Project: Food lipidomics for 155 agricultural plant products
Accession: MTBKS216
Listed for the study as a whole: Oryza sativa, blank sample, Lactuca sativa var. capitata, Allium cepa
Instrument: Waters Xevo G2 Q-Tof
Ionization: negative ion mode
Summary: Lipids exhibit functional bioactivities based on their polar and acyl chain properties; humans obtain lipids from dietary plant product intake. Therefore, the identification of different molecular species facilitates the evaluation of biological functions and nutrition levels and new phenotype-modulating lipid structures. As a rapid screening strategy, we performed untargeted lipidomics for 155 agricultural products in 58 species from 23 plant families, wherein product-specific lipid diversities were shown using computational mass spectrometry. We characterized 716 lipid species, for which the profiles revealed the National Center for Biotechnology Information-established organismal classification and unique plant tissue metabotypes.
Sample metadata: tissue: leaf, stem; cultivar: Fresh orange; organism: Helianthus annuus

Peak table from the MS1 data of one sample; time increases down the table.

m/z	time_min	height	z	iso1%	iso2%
144.883	1.57	2.0e2	-	-	-
611.263	1.58	3.5e2	-	-	-
669.442	1.58	3.2e2	-	-	-
676.156	1.58	2.2e2	-	-	-
257.821	1.58	1.7e2	-	-	-
638.172	1.60	6.9e2	1	50	-
674.151	1.60	5.8e2	-	-	-
174.956	1.61	2.8e2	-	-	-
123.055	1.61	1.5e2	-	-	-
221.846	1.62	7.0e2	-	-	-
611.250	1.62	2.1e2	-	-	-
483.275	1.62	2.9e2	-	-	-
693.442	1.63	3.1e2	-	-	-
255.823	1.63	3.6e2	-	-	-
320.712	1.63	3.2e2	-	-	-
883.465	1.63	2.8e2	-	-	-
101.937	1.63	2.6e2	-	-	-
410.301	1.64	2.3e2	-	-	-
671.464	1.64	3.9e2	-	-	-
477.277	1.64	2.7e2	-	-	-
695.469	1.65	2.9e2	-	-	-
199.806	1.65	2.0e2	-	-	-
195.810	1.66	5.0e2	-	-	-
320.723	1.66	2.5e2	-	-	-
162.846	1.67	1.7e2	-	-	-
178.973	1.67	1.7e2	-	-	-
263.891	1.67	2.6e2	-	-	-
565.331	1.68	2.6e2	-	-	-
739.435	1.68	1.8e2	-	-	-
307.193	1.68	1.7e2	-	-	-
324.720	1.68	1.5e2	-	-	-
320.718	1.69	2.3e2	-	-	-
423.276	1.69	6.1e2	-	-	-
297.870	1.69	4.5e2	-	-	-
693.454	1.69	2.9e2	-	-	-
197.811	1.70	3.8e2	-	-	-
223.838	1.70	1.7e2	-	-	-
261.892	1.70	2.6e2	-	-	-
195.814	1.70	2.6e2	-	-	-
694.455	1.70	2.3e2	-	-	-
137.010	1.71	2.5e2	-	-	-
134.866	1.71	2.0e2	-	-	-
167.874	1.71	1.8e2	-	-	-
255.820	1.72	2.4e2	-	-	-
261.897	1.72	2.1e2	-	-	-
424.280	1.72	2.0e2	-	-	-
195.809	1.73	2.3e2	-	-	-
210.950	1.73	2.7e2	-	-	-
381.233	1.73	1.8e2	-	-	-
263.887	1.73	1.8e2	-	-	-
669.445	1.74	4.4e2	-	-	-
160.838	1.74	3.1e2	-	-	-
876.469	1.74	2.1e2	-	-	-
106.040	1.74	2.1e2	-	-	-
124.052	1.74	2.1e2	-	-	-
255.828	1.75	4.5e2	-	-	-
320.719	1.75	1.9e2	-	-	-
162.836	1.75	1.8e2	-	-	-
199.799	1.75	1.5e2	-	-	-
671.474	1.75	3.3e2	1	68	-
223.841	1.75	2.9e2	-	-	-
522.080	1.75	2.8e2	-	-	-
837.512	1.75	2.2e2	-	-	-
322.713	1.75	2.7e2	-	-	-
584.090	1.75	2.0e2	-	-	-
821.495	1.76	2.7e2	-	-	-
144.922	1.76	1.6e2	-	-	-
257.818	1.76	2.5e2	-	-	-
144.878	1.76	2.2e2	-	-	-
197.808	1.77	6.6e2	-	-	-
255.820	1.77	3.0e2	-	-	-
162.843	1.77	2.5e2	-	-	-
339.198	1.77	4.4e2	-	-	-
669.451	1.77	3.3e2	-	-	-
379.247	1.79	6.0e2	-	-	-
671.464	1.80	4.4e2	-	-	-
597.310	1.81	3.7e2	-	-	-
739.412	1.81	3.0e2	-	-	-
875.476	1.82	1.9e2	-	-	-
123.056	1.82	2.2e2	-	-	-
177.904	1.82	1.8e2	-	-	-
759.417	1.83	4.5e2	1	34	-
424.313	1.84	5.0e2	1	24	-
838.501	1.84	2.9e2	-	-	-
197.800	1.84	2.0e2	-	-	-
785.419	1.84	2.6e2	-	-	-
221.843	1.85	7.2e2	-	-	-
786.418	1.85	3.6e2	-	-	-
257.818	1.85	4.8e2	-	-	-
723.438	1.85	4.6e2	-	-	-
775.415	1.85	3.7e2	-	-	-
197.812	1.85	2.8e2	-	-	-
180.839	1.85	7.0e2	-	-	-
672.467	1.85	2.6e2	-	-	-
206.970	1.85	2.4e2	-	-	-
759.408	1.86	4.5e2	-	-	-
786.431	1.86	3.8e2	-	-	-
255.821	1.86	3.0e2	-	-	-
783.387	1.86	2.7e2	-	-	-
723.426	1.87	3.7e2	-	-	-
